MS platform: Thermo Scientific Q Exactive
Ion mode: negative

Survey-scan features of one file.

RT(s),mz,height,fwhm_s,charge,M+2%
375,74.024,9.6e5,13,-,-
376,116.929,4.4e5,16,-,-
376,134.866,4.3e5,6,-,-
376,165.038,3.4e5,20,-,-
377,140.964,1.4e6,3,-,-
377,86.000,1.3e6,64,1,-
377,160.935,4.8e5,15,-,-
378,105.990,1.4e6,563,-,-
378,125.900,3.4e6,3,-,-
378,141.071,1.2e6,6,-,-
383,227.065,4.9e5,16,1,-
383,201.025,1.1e6,27,1,-
384,145.062,5.4e6,17,1,-
384,195.051,1.6e6,11,1,-
384,141.070,9.0e5,2,1,-
384,140.963,7.5e5,3,-,-
384,127.051,3.8e5,17,-,-
385,114.936,6.1e5,18,-,-
386,87.009,4.6e5,165,-,-
386,145.051,4.6e5,14,-,-
387,117.020,7.2e6,8,1,1
387,217.003,3.1e6,27,-,-
388,134.866,3.3e6,9,-,-
388,132.868,3.2e6,15,-,-
388,180.924,9.6e5,13,1,36
388,136.863,8.3e5,15,-,-
388,155.874,7.1e5,12,-,-
388,103.957,4.5e5,64,-,-
388,141.071,7.0e5,2,-,-
389,75.008,1.1e6,47,1,2
389,141.070,7.2e5,5,-,-
389,114.936,5.5e5,5,-,-
391,140.964,5.7e5,6,-,-
394,104.035,1.6e6,23,1,-
395,145.014,4.6e6,6,1,1
395,101.024,1.1e6,7,1,-
395,140.964,4.0e5,3,-,-
398,140.963,4.3e5,7,-,-
400,126.905,7.5e5,24,-,-
400,114.936,5.3e5,8,-,-
401,103.004,4.7e5,13,-,-
403,126.905,7.4e5,2,-,-
403,141.070,4.3e5,5,1,-
404,115.004,2.2e6,7,1,-
404,141.071,4.2e5,4,1,-
405,165.019,3.7e5,20,1,-
406,316.117,2.1e6,14,1,-
406,140.964,4.5e5,10,-,-
406,242.080,8.4e5,14,1,-
407,141.070,4.4e5,5,-,-
409,114.936,6.6e5,8,-,-
410,174.088,7.7e5,17,1,-
410,140.963,4.1e5,4,-,-
410,131.083,8.4e5,17,1,-
411,140.964,4.1e5,3,-,-
412,141.071,3.7e5,3,-,-
412,131.035,3.7e5,50,-,-
413,141.070,4.2e5,3,-,-
414,134.865,1.5e6,26,-,-
414,114.936,7.6e5,5,-,-
414,140.963,4.2e5,4,-,-
415,251.071,1.2e6,7,1,5
417,140.963,4.1e5,10,-,-
420,141.070,4.1e5,11,-,-
423,214.049,2.0e6,16,1,1
425,188.056,1.3e6,7,1,-
427,105.017,5.2e5,112,-,-
429,401.130,7.5e5,17,1,-
429,141.071,3.4e5,4,-,-
431,117.020,7.7e6,8,1,1
431,73.029,7.8e5,59,-,-
432,179.056,6.8e5,17,-,-
432,239.077,4.3e5,16,1,-
432,141.070,3.7e5,6,-,-
434,140.964,3.8e5,11,-,-
435,147.030,6.8e5,12,1,-
440,140.964,3.5e5,8,-,-
441,141.071,3.7e5,11,-,-
443,221.800,4.4e5,39,-,-
446,123.902,9.7e6,128,1,78
446,223.798,5.4e5,36,-,-
446,127.897,1.5e6,128,-,-
446,212.835,4.4e5,100,-,-
446,214.833,3.7e5,101,-,-
448,114.936,9.4e5,45,-,-
449,116.935,4.4e5,163,-,-
449,146.046,6.8e6,11,1,1
449,128.035,7.3e5,15,1,-
449,168.028,3.7e5,16,-,-
450,102.056,8.0e5,13,1,-
452,98.025,2.2e6,16,1,-
456,328.058,6.3e5,20,1,-
457,306.077,6.4e6,18,1,4
457,140.963,3.6e5,7,-,-
458,141.071,3.6e5,12,-,-
459,133.014,2.8e7,18,1,1
459,115.004,1.8e6,18,-,-
463,114.936,8.6e5,20,-,-
467,132.030,9.2e5,27,-,-
469,140.963,3.5e5,10,-,-
476,141.071,3.5e5,7,-,-
480,140.964,3.5e5,4,-,-
484,114.936,7.6e5,4,-,-
488,146.908,9.4e5,130,-,-
488,148.906,4.4e5,128,-,-
488,140.963,3.5e5,7,-,-
489,103.004,7.9e5,65,1,-
491,141.070,3.8e5,6,1,-
491,182.989,6.4e5,565,-,-
492,114.936,8.3e5,8,-,-
494,173.956,3.6e5,72,-,-
494,114.936,8.2e5,49,-,-
494,140.964,4.0e5,5,1,-
495,171.958,7.9e5,75,1,-
501,121.030,2.2e6,179,-,-
501,223.798,4.4e5,55,-,-
501,141.071,4.0e5,6,-,-
504,141.071,3.9e5,4,-,-
504,96.960,3.2e6,7,-,-
504,215.838,3.7e5,122,-,-
506,132.868,1.2e6,59,-,-
507,140.964,3.8e5,3,-,-
508,134.865,5.5e5,67,-,-
510,147.947,1.0e6,63,-,-
510,141.071,3.6e5,8,-,-
513,140.963,3.4e5,5,-,-
516,382.550,7.2e5,8,1,-
516,346.056,4.1e5,9,1,-
516,141.070,3.5e5,7,-,-
522,103.957,3.6e5,59,-,-
523,149.945,5.0e5,59,1,-
524,662.102,6.8e5,10,1,5
527,141.071,3.5e5,5,-,-
535,173.009,5.4e5,7,1,-
538,99.926,7.7e5,31,-,-
538,143.916,6.3e5,29,-,-
538,565.048,4.8e5,7,1,5
544,121.030,1.9e6,9,1,1
544,134.047,2.7e6,2,1,-
544,116.072,2.0e6,2,1,-
544,130.087,1.9e6,3,1,-
544,115.040,1.4e6,719,-,-
544,129.056,1.1e6,5,-,-
544,98.025,6.6e5,2,-,-
544,134.895,4.6e5,17,-,-
544,111.020,4.3e5,3,-,-
544,82.041,3.9e5,2,-,-
544,109.041,3.8e5,3,-,-
544,131.035,3.5e5,9,1,-
546,116.929,2.3e6,23,-,-
546,158.939,1.0e6,32,-,-
546,275.125,3.7e5,7,1,-
547,160.936,6.1e5,36,-,-
549,125.900,1.6e6,3,-,-
550,147.030,6.5e5,53,1,-
551,121.030,2.5e6,7,-,-
552,125.900,1.6e6,3,-,-
553,116.072,1.7e6,3,-,-
553,74.024,5.6e5,4,-,-
554,121.030,1.8e6,13,-,-
555,426.022,6.2e5,12,1,-
558,252.486,3.8e5,6,-,-
578,371.538,1.5e6,7,2,-
579,88.988,5.5e5,76,-,-
579,111.009,3.7e5,48,-,-
580,191.020,4.6e6,48,-,-
580,579.027,1.7e6,5,1,4
580,289.010,7.8e5,6,1,-
580,402.995,3.9e5,7,1,-
583,178.973,6.1e5,98,-,-
587,194.946,8.2e5,35,-,-
587,176.936,3.8e5,33,-,-
588,96.970,1.7e7,49,1,-
588,78.959,4.4e6,52,-,-
589,216.928,3.5e5,37,-,-
593,505.988,1.2e6,19,-,-
606,121.031,1.1e6,2,-,-
618,242.080,3.9e6,29,-,-
619,168.043,2.1e6,29,-,-
620,131.083,7.8e5,45,-,-
624,121.030,2.1e6,38,-,-
624,173.104,5.0e5,36,1,-
633,611.145,7.4e5,12,1,7
635,305.069,3.6e5,14,-,-
636,125.900,7.1e5,65,-,-
642,121.031,2.0e6,50,-,-
648,121.030,1.9e6,26,-,-
668,121.030,1.8e6,15,-,-
681,145.098,2.1e6,39,1,1
732,146.966,4.0e5,135,-,-
742,121.030,1.9e6,43,1,1
755,121.030,1.9e6,14,-,-
764,121.030,1.9e6,14,-,-
773,147.030,6.9e5,21,1,-
774,103.004,3.6e5,29,1,-
778,88.988,4.9e5,16,-,-
779,96.960,6.0e5,10,-,-
781,116.929,6.0e5,42,-,-
782,191.020,1.7e6,21,1,1
785,121.030,1.7e6,7,-,-
